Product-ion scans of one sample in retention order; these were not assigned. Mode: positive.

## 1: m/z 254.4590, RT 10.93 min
219.1901 100
237.1841 58
149.1257 21
163.1175 15
135.1333 13
123.1239 9
121.0808 8
137.1298 7
238.2231 6
220.1688 6
167.1281 5
153.1704 5
139.1087 5
107.0554 5
177.1812 4
198.1298 4
114.0821 4
156.1509 4
111.1132 3
151.1019 3
179.1482 2
127.0612 2

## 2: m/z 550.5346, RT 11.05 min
236.0831 100
294.0780 21
237.0505 15
238.0375 11
504.2708 5
447.2230 5
533.2074 4
532.3252 3
248.0935 2
153.9520 2
531.2933 2
273.1270 2
272.0370 2
239.0760 2
317.1529 2
435.3942 2
171.1355 2
421.1741 2
523.3187 2
448.0567 2
266.1093 2
449.1247 1

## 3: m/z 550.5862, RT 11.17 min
236.0617 100
533.2538 32
531.2539 22
447.1696 20
237.0966 19
294.0853 14
393.1566 13
257.0464 12
504.3025 11
238.0449 10
534.3038 8
336.0673 8
295.1286 7
530.3721 7
532.3325 7
349.1616 7
317.1616 6
352.2300 6
505.2913 6
405.3873 6
343.1386 5
391.2851 5

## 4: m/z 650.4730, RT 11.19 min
370.1196 100
336.1618 44
236.0748 37
369.1479 32
351.2402 32
371.1589 31
350.2109 31
372.1224 21
631.3410 21
648.2719 16
320.1929 15
334.2072 15
352.1840 15
630.4194 14
632.4247 13
318.2254 10
321.2161 10
576.3699 10
337.2120 9
574.3494 8
194.1466 8
280.2187 8

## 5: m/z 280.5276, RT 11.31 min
263.1930 100
245.1730 88
264.1970 20
246.1511 14
149.1620 12
179.1679 10
135.1400 9
175.1190 7
163.1231 7
165.1535 7
121.1216 7
189.1647 6
151.1201 6
147.1591 6
109.1165 6
161.1286 5
184.1660 5
137.0890 5
142.1687 4
203.2038 4
156.1597 4
170.2148 4

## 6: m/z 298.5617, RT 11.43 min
268.2827 100
263.2094 98
280.1987 87
242.0532 77
261.1470 63
271.1469 53
239.1780 48
200.8963 45
279.0125 45
281.0567 44
270.1471 38
271.3400 38
279.2624 37
243.1467 37
171.1781 34
262.1465 31
133.1148 29
113.1467 28
138.1160 28
281.2114 16
205.0833 13
125.1448 9

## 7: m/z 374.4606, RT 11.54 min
120.1357 100
249.2047 91
291.1468 86
277.1892 77
271.2157 76
356.9907 69
310.3658 63
211.0532 57
278.0843 51
309.0847 51
358.2404 42
328.3473 41
372.2717 35
262.9905 35
265.2408 32
337.3497 31
119.0426 27
116.1392 26
368.2170 26
223.1273 25
250.0844 24
213.2404 24

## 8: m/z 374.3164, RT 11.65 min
120.1292 100
328.3083 67
249.1234 27
372.3329 25
300.2509 20
116.1353 17
251.1293 15
263.1777 14
250.2150 12
301.2474 8
277.3223 8
296.2093 7
303.1155 7
250.8966 6
356.2489 6
309.2468 5
121.1214 5
337.3656 5
355.4326 4
314.0844 4
313.0530 4
223.1751 4

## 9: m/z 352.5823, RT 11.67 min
335.2756 100
336.2715 23
317.1955 14
334.2969 6
299.1945 5
219.0909 3
221.1599 2
261.2295 2
165.1026 2
212.1348 2
195.1012 2
135.0836 2
179.0370 2
251.1597 2
307.1480 2
265.1204 2
264.0262 2
223.1287 2
318.2840 1
147.0568 1
136.9395 1
229.0492 1

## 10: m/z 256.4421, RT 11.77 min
102.1276 100
116.1055 44
130.1514 26
158.0167 20
186.1253 20
144.0996 15
172.0976 14
214.2355 13
100.0419 11
236.9281 10
219.0504 7
238.2485 5
200.0946 5
167.1156 4
128.0844 4
109.0042 4
158.1321 4
163.1157 3
114.0528 2
107.0570 2
138.0219 2
135.0378 2

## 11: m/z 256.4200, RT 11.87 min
102.0862 100
116.1210 35
130.1129 32
172.2079 22
186.1122 16
158.1576 13
219.1623 11
214.2210 11
200.1887 11
100.0949 10
237.1157 9
125.0765 7
143.9690 6
144.1702 6
121.0606 5
149.1272 5
177.9341 4
173.0218 4
238.2569 4
107.0425 3
135.0216 3
197.1157 3

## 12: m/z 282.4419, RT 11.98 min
247.2314 100
265.2145 74
149.1456 19
163.1431 17
248.2478 17
266.1901 16
135.1346 14
177.1712 11
121.1264 10
109.1504 10
191.1657 9
123.1546 8
151.1566 6
165.1633 5
137.1604 5
198.1958 5
212.2008 4
139.1187 4
125.1447 4
170.1284 4
128.1519 3
114.1232 3

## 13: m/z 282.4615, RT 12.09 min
247.1828 100
265.2060 76
149.0945 23
248.2183 15
177.1278 15
266.2626 15
163.1133 14
135.0947 13
109.1101 13
191.1282 12
123.0629 9
111.1296 9
151.1253 8
107.1049 8
125.0980 8
121.1448 8
170.1117 6
165.0641 6
137.1633 6
195.0921 5
205.1431 5
150.1630 5

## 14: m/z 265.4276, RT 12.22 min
247.1808 100
245.0969 29
135.1237 20
109.0813 18
121.1387 14
149.1074 11
177.1254 11
151.1598 10
111.1473 8
246.2397 8
137.0364 8
123.1148 6
191.1833 6
163.1289 6
248.2094 6
203.0247 5
110.1467 3
161.2064 3
207.0703 3
165.1615 3
125.0642 3
221.0205 2

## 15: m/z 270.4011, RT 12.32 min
102.1181 100
214.1463 66
200.0946 41
116.1495 38
135.1283 37
186.1436 32
109.0654 27
251.2371 27
121.1051 21
226.9288 21
252.1732 21
201.0183 20
213.2144 20
158.1207 18
228.1796 16
233.1135 14
123.0355 14
110.9545 14
225.1135 13
100.1030 12
206.9905 11
235.1780 10

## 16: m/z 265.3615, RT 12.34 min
247.2124 100
245.1716 39
135.1253 25
151.1255 16
149.0571 15
177.1326 14
121.1177 13
175.1172 12
246.0773 10
236.9907 9
123.0295 9
178.9927 8
191.0337 7
235.2019 5
208.1155 5
125.0788 5
168.0537 5
106.0220 4
136.0308 4
181.0991 4
146.9958 4
216.0476 4

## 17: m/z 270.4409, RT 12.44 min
102.1040 100
116.1169 47
200.1496 22
214.2458 21
144.1415 10
120.1153 9
172.0899 8
228.1967 8
158.0713 8
233.2088 8
201.1192 8
251.2147 7
149.1067 7
177.1346 7
159.1364 6
251.0400 6
173.1099 6
252.1226 6
191.1176 5
111.1015 5
114.0870 5
195.1468 5

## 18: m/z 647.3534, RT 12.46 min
318.2077 100
350.2122 73
220.1205 63
334.1634 49
320.2057 25
319.2047 24
351.1820 23
627.3663 22
266.0897 22
629.3601 22
476.3369 21
352.1918 19
503.2750 14
336.2117 13
628.4572 13
335.1649 13
332.1470 12
630.3954 12
348.2442 12
321.2296 11
280.1688 10
194.1463 10

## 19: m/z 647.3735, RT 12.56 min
318.2208 100
350.2036 89
220.1121 39
334.2088 38
320.2130 38
351.1788 34
319.1942 28
627.4190 24
519.2838 22
352.1846 14
628.2867 14
629.3326 13
266.0814 12
206.1312 10
630.3395 10
234.1452 10
332.1380 10
194.1032 10
280.1104 10
336.1921 9
321.3181 8
365.1838 8

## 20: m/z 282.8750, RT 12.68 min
247.2281 100
265.1772 91
163.1244 19
149.1175 19
248.2085 19
266.1731 15
135.1215 14
111.1161 9
177.1379 8
191.1323 7
226.2076 7
156.1564 6
165.1739 6
125.1251 5
184.2006 5
264.2235 5
153.0494 4
167.1076 4
123.1207 3
107.0899 3
181.2105 3
150.1649 3

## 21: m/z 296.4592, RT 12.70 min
261.2306 100
279.2237 76
163.1280 11
149.1100 10
277.1533 9
177.1242 9
135.1169 9
191.1762 9
205.1438 8
262.2292 8
109.1058 7
165.1071 6
212.2334 6
181.1411 6
111.1028 5
128.1343 5
121.1043 5
114.1177 5
151.1114 5
123.1476 5
280.2454 4
179.1639 4

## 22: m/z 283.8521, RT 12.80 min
247.1827 100
265.2188 92
248.2039 25
116.1130 20
149.1435 20
137.1664 12
125.0274 12
135.1014 11
107.0627 9
177.1480 9
266.2441 9
151.1986 8
214.1301 7
279.0573 6
158.0985 6
199.0042 6
186.1950 5
162.9586 5
228.1600 5
111.0777 5
100.0714 5
179.1465 4

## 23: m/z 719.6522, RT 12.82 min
631.2916 100
591.2401 88
701.3752 44
632.2715 43
531.2795 28
592.2106 27
589.2890 26
447.2597 23
519.2134 18
533.3051 18
575.3086 17
573.2319 17
477.1407 16
547.3148 15
559.2430 15
700.4176 14
557.1614 14
699.3892 14
517.3130 14
613.3520 13
405.2808 12
577.4161 12

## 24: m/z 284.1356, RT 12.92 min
265.2046 100
102.1304 73
247.1855 61
116.1538 35
214.1423 27
266.1594 21
144.0869 19
130.1124 18
163.0806 17
200.1520 17
172.1542 16
149.1309 16
111.0982 16
135.1071 16
158.1165 14
228.1945 14
191.1982 13
151.1109 10
107.0890 10
100.0985 10
248.2152 9
186.1866 9

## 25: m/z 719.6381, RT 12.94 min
589.2775 100
591.2682 57
631.2903 44
701.4176 32
590.2764 31
632.3839 16
592.2271 14
633.3890 13
531.2780 13
573.2913 12
461.2357 12
557.2761 11
477.1565 11
563.2361 10
702.4760 10
533.2366 9
571.2764 9
577.4740 8
629.3192 8
559.2998 7
703.3916 7
489.2159 7

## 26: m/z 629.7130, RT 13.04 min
318.2188 100
335.1718 80
332.2025 73
334.1972 42
333.1664 23
319.1838 22
320.1741 17
220.1064 16
206.1043 16
461.3565 13
611.3597 13
475.3309 13
248.1149 13
462.3307 12
276.1864 9
349.1586 9
336.2379 9
503.3971 9
317.1307 8
330.1727 8
277.1648 8
290.1320 7

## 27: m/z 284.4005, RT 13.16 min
247.1868 100
265.1802 98
102.1256 28
116.1411 25
248.1168 17
266.1879 15
121.1098 12
135.1147 12
163.1271 10
214.1963 9
191.2023 9
151.1329 9
177.1424 9
172.1955 9
149.1354 8
130.1260 8
186.1975 7
111.0776 7
165.1622 6
170.0486 6
136.1394 6
107.1425 6

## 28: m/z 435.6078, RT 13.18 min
417.3590 100
418.2369 44
195.0777 34
296.1282 21
416.2931 19
377.1736 18
239.0252 17
305.3030 15
259.1032 15
313.1779 13
391.1155 12
419.2509 12
304.1487 12
387.0859 12
138.9516 12
372.2535 11
413.1303 11
303.0623 11
382.4301 11
381.1469 10
301.2021 10
155.0190 10

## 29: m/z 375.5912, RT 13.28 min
249.1226 100
251.1299 84
250.1394 40
223.1363 23
277.1566 21
252.1194 16
209.0786 13
291.1135 12
157.1099 11
263.1599 9
235.1252 7
305.2002 7
195.0692 7
224.1131 5
221.1490 5
292.1159 5
211.0921 5
234.0877 5
236.1334 4
278.1369 4
159.1116 4
207.1375 4

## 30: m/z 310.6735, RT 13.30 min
275.2607 100
293.2290 97
291.1979 27
276.2875 21
163.1165 20
149.1444 18
191.1028 17
294.2944 16
135.0337 12
121.0784 11
193.0736 11
226.1527 9
219.1435 9
123.1625 8
177.0943 8
153.1322 7
198.1084 6
184.1675 6
109.1430 5
205.1632 5
142.1072 5
227.1467 5

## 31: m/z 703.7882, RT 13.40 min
615.3459 100
616.3022 38
685.4200 37
502.3437 18
573.3443 18
463.2900 15
585.3596 14
391.2076 12
686.4044 11
597.3513 11
335.1767 11
667.4047 10
574.2833 10
503.2523 10
598.2474 9
575.2764 9
475.2744 8
515.3364 6
461.3108 5
533.3863 5
447.3156 5
405.2061 5

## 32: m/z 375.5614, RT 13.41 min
249.1238 100
251.1291 60
223.0974 30
250.1169 30
291.1732 14
209.1613 12
157.0898 11
252.1322 11
263.1214 10
277.1467 10
195.1119 8
207.1267 8
235.1463 7
221.1445 6
305.2331 6
234.1294 6
236.1921 5
183.0739 5
194.0861 5
197.2086 4
224.1287 4
225.1380 4

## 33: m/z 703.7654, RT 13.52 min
575.2797 100
615.2794 47
573.3024 29
685.3937 25
576.2726 25
463.2368 23
616.3083 20
407.2344 18
447.2348 18
557.2507 17
435.2295 12
423.2705 12
577.2985 11
503.2753 10
686.4519 10
574.3441 8
405.2344 7
519.3989 7
617.3683 7
545.3558 6
433.2163 6
558.3901 6

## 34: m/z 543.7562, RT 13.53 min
527.3687 100
207.0657 96
277.1750 82
471.0550 81
263.1061 67
526.3806 58
391.2342 54
525.2883 51
524.4571 36
502.0302 34
295.1593 32
524.1882 31
453.3327 27
193.1408 25
377.1436 25
429.0787 23
471.4040 23
399.8488 20
449.4185 20
459.1009 19
393.2404 19
469.5572 18

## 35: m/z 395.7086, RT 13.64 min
311.1778 100
377.2556 97
269.1488 40
293.1558 36
251.1518 36
378.2794 28
312.1516 27
307.2316 20
325.1978 19
294.1418 16
271.1467 16
253.1761 13
335.1879 9
237.0820 8
225.0878 7
297.1732 7
283.1496 7
255.1768 6
227.1862 5
163.1301 5
337.1199 5
199.0493 5

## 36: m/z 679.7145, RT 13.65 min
549.2596 100
577.3303 91
423.2713 40
578.3337 28
531.2078 25
559.3304 20
504.3478 19
550.3292 19
661.4050 18
476.3483 16
405.1706 14
435.2380 14
407.2609 13
537.4015 12
424.2148 11
579.2069 11
560.2723 11
365.1913 11
475.3192 9
519.3839 8
491.2904 7
263.0806 7

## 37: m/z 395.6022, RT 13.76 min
311.1904 100
377.2773 96
269.1730 45
293.2054 31
251.1786 28
378.2996 22
307.2468 17
325.2366 17
312.1811 16
271.1568 12
294.1813 12
283.1609 10
241.1370 9
237.1626 8
253.2167 7
335.2289 7
209.0956 7
227.2127 6
252.2277 6
125.1423 5
337.2719 5
297.2583 5

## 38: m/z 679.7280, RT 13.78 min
549.2902 100
577.2972 93
537.4325 45
578.3241 34
550.2819 31
559.3700 30
531.3206 28
661.4384 24
505.2800 22
423.1758 15
435.2039 14
491.3000 13
447.2403 13
659.3041 12
645.3204 12
521.3015 10
504.2713 10
532.3547 9
506.3863 9
519.3540 9
407.1579 9
660.4305 9

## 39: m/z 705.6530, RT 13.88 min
617.3441 100
575.2906 94
577.2967 83
463.2347 75
576.3208 33
687.4491 31
618.3087 28
578.3077 21
519.3612 19
435.1934 15
464.2308 14
423.2380 14
557.2966 13
503.2512 11
407.2921 9
391.2117 9
461.2682 9
559.2418 9
475.2393 8
504.3188 8
335.1901 8
688.3552 7

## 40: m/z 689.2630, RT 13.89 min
671.4482 100
559.3059 93
535.2823 81
672.4286 54
601.3364 47
560.3403 42
669.4233 35
391.2783 29
561.3268 28
557.3359 25
475.2923 24
536.3867 21
533.3679 21
670.4434 20
335.1713 19
519.2980 19
517.2892 19
558.2922 18
549.4526 17
602.4001 17
515.3374 16
505.3638 16

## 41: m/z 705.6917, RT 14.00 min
577.2858 100
575.3212 29
578.2693 25
617.3436 16
687.4239 16
447.2347 15
463.2538 13
559.3358 12
576.3031 12
560.3218 8
557.2880 7
618.3176 7
519.3057 7
435.1422 6
703.4938 6
623.3405 5
669.3961 5
670.3420 5
561.3031 4
686.4159 4
337.2234 4
464.1848 4

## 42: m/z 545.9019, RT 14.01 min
263.0669 100
207.0502 98
339.2484 10
264.0351 10
208.0780 9
340.2147 8
361.2010 8
279.2064 5
529.4376 5
502.1887 3
528.3856 3
219.1782 3
241.2550 3
529.1769 3
375.1712 3
411.2091 3
462.8040 2
269.1662 2
536.6783 2
233.1468 2
471.0847 2
527.1471 2

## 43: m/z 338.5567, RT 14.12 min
303.3085 100
321.2939 94
304.2927 22
322.2573 21
149.1643 15
111.1087 10
135.1358 10
163.1580 9
121.1075 7
177.0944 7
205.2149 6
191.1295 5
107.1355 5
181.1746 5
123.1632 5
125.0960 4
254.2958 4
268.1838 4
226.1402 4
282.1778 4
198.1365 4
247.1496 4

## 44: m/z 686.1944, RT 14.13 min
559.2814 100
557.2841 69
669.3930 26
667.3647 15
599.4141 14
597.2451 12
667.6132 11
335.2638 9
558.4370 8
391.2260 8
445.3030 8
598.2528 8
649.3495 7
506.3638 7
431.0850 6
447.2668 6
543.2594 6
668.3703 6
405.1813 6
666.6017 5
375.2713 5
333.2075 5

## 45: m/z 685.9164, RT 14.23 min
599.3786 100
557.3629 87
559.3123 69
669.3809 60
667.3816 60
351.0560 42
349.0881 40
405.0973 40
651.3726 36
585.3804 36
683.0844 34
471.3969 33
395.1751 33
335.1799 31
545.2126 31
403.2991 30
445.2932 28
597.5217 27
575.3344 26
319.2566 26
569.6726 23
388.3036 23

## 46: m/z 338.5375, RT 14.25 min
321.2713 100
303.2437 82
322.3171 28
304.2406 23
149.1155 17
111.1338 11
135.1632 11
121.1132 10
123.1244 9
240.2293 8
163.1114 8
226.2166 8
198.1604 7
254.2380 7
177.2259 7
191.1352 6
179.1113 5
139.1246 5
125.1105 5
184.1115 5
107.1259 4
209.1370 4

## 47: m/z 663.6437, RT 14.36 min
607.3133 100
551.3181 86
552.2648 35
608.3179 29
495.2471 28
496.2810 18
593.3957 5
497.2803 4
645.3994 3
609.2383 3
643.4417 3
629.2965 2
553.1210 2
553.3523 2
551.8558 2
549.2125 2
503.3233 2
505.3815 2
493.3954 2
489.3035 2
625.2750 1
654.3083 1

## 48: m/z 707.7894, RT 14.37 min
577.3198 100
578.3154 32
559.3409 29
663.3864 17
447.2365 13
607.2934 11
560.3098 9
435.2658 8
579.2424 8
448.2609 6
689.4783 4
391.1537 3
263.1406 3
561.3308 3
463.2260 3
337.2844 3
671.4838 3
690.4722 2
544.3110 2
423.2141 2
504.3148 2
436.2029 2

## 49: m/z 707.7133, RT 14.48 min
577.2703 100
575.2936 56
663.3718 54
559.2916 48
607.3162 40
561.3372 28
578.2965 28
545.3193 27
687.3204 21
546.3050 19
671.4175 18
576.2133 15
519.3223 13
551.2787 12
689.3984 12
533.3629 12
447.2650 11
423.1758 11
449.2432 10
525.3428 10
463.1708 9
688.3494 9

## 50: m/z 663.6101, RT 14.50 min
607.3205 100
551.2743 76
552.2933 36
495.3011 31
608.3323 30
496.2533 18
549.2893 11
593.3729 10
533.3866 10
616.3687 8
645.4338 7
503.3877 6
644.4401 6
336.1670 5
407.3362 5
550.2462 5
505.4183 5
349.1364 4
449.2307 4
643.3549 4
575.3613 4
647.4532 4

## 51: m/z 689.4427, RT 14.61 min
559.3171 100
503.3679 49
527.3553 48
671.3878 41
560.3154 35
687.2923 30
405.2132 30
669.4185 21
545.4000 18
504.3577 15
528.3599 15
651.4487 15
561.3102 14
672.4194 13
670.4487 12
517.3317 12
547.3110 11
406.2343 10
391.2411 10
685.4460 9
587.4091 9
501.3343 8

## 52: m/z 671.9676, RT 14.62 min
375.2365 100
319.2137 94
376.2053 23
320.2161 17
333.1560 12
389.1850 7
335.2158 5
473.3322 3
391.2309 2
669.4188 2
654.3475 2
559.2926 2
390.2613 2
377.1489 2
653.3552 2
443.2762 2
334.1733 2
488.2333 2
417.3488 1
321.1439 1
257.2094 1
487.2928 1

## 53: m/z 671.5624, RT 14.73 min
319.2072 100
333.1864 97
375.2464 96
389.1930 48
335.1494 37
653.3481 27
559.3911 24
334.1584 21
376.2821 20
320.1851 20
513.3150 17
377.1774 15
331.0718 15
543.1653 15
654.3384 14
527.3013 14
501.2860 12
651.4658 12
317.2330 12
488.3704 11
391.2491 11
652.4462 11

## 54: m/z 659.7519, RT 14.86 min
501.3271 100
475.3151 70
403.1886 58
502.3045 26
476.3417 15
404.1810 10
503.3573 4
453.3914 4
489.3496 4
477.3064 3
487.4094 2
640.3511 2
491.2406 2
405.2327 2
381.2419 1
643.4319 1
349.1652 1
549.2568 1
479.4026 1
599.4480 1
454.4595 1
515.2317 1

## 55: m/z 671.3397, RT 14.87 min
333.1724 100
389.1557 76
319.2162 69
375.2052 55
335.1750 48
515.3569 46
501.2673 38
545.3233 38
391.2169 36
651.3552 31
531.3284 23
390.2572 20
376.2114 20
641.3759 20
320.2037 19
652.3968 18
334.2334 16
415.1975 15
569.3149 14
654.3799 11
546.3542 11
559.4744 10

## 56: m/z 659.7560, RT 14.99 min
501.3255 100
403.1911 89
475.3181 78
641.4195 46
502.3595 36
489.3242 30
476.3556 23
642.3952 22
405.1928 17
487.2246 16
404.1765 16
643.4012 15
467.3629 13
623.2863 12
549.3090 12
336.2533 11
613.2927 11
589.4514 10
559.3912 10
349.1531 10
573.2935 9
545.3762 8

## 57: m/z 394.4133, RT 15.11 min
134.1087 100
323.2312 37
268.1441 36
322.2396 35
269.1251 14
135.0654 11
324.2261 10
267.1027 10
336.2084 5
309.1964 5
335.2240 5
282.1434 4
308.1463 4
115.0999 3
225.1696 2
210.1157 2
227.1131 2
253.2040 2
251.0825 2
169.1145 2
249.0787 2
265.1874 2

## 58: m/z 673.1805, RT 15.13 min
543.2729 100
515.3435 65
417.1400 47
653.3545 46
654.3852 40
542.3668 35
544.3300 34
541.3184 34
335.1398 31
475.2729 28
419.1616 26
501.3318 25
391.1742 25
516.2882 20
559.3668 20
655.4321 18
502.3374 17
584.3260 17
489.3803 14
583.3143 13
319.2220 12
545.3060 12

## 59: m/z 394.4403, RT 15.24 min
134.1006 100
268.1103 45
323.2384 42
322.2080 40
269.1143 17
337.2414 17
336.2143 16
324.2137 8
211.1256 8
335.2062 7
309.2119 7
377.2325 7
282.2035 7
267.1544 6
135.0741 6
252.1323 6
375.2799 6
255.0658 5
291.2289 4
199.1427 4
251.1380 4
215.0778 3

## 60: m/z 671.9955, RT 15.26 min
333.1725 100
389.1847 73
653.3709 63
543.3098 46
335.1941 39
544.2991 23
391.2375 21
654.4223 20
542.2941 17
655.3730 15
583.3691 12
489.2818 12
390.2114 12
545.3318 11
501.3368 11
417.1845 10
515.3721 10
334.1967 10
559.2670 10
533.3160 9
541.2851 9
585.3187 9

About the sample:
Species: Fungi
Mass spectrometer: amaZon X
Preparation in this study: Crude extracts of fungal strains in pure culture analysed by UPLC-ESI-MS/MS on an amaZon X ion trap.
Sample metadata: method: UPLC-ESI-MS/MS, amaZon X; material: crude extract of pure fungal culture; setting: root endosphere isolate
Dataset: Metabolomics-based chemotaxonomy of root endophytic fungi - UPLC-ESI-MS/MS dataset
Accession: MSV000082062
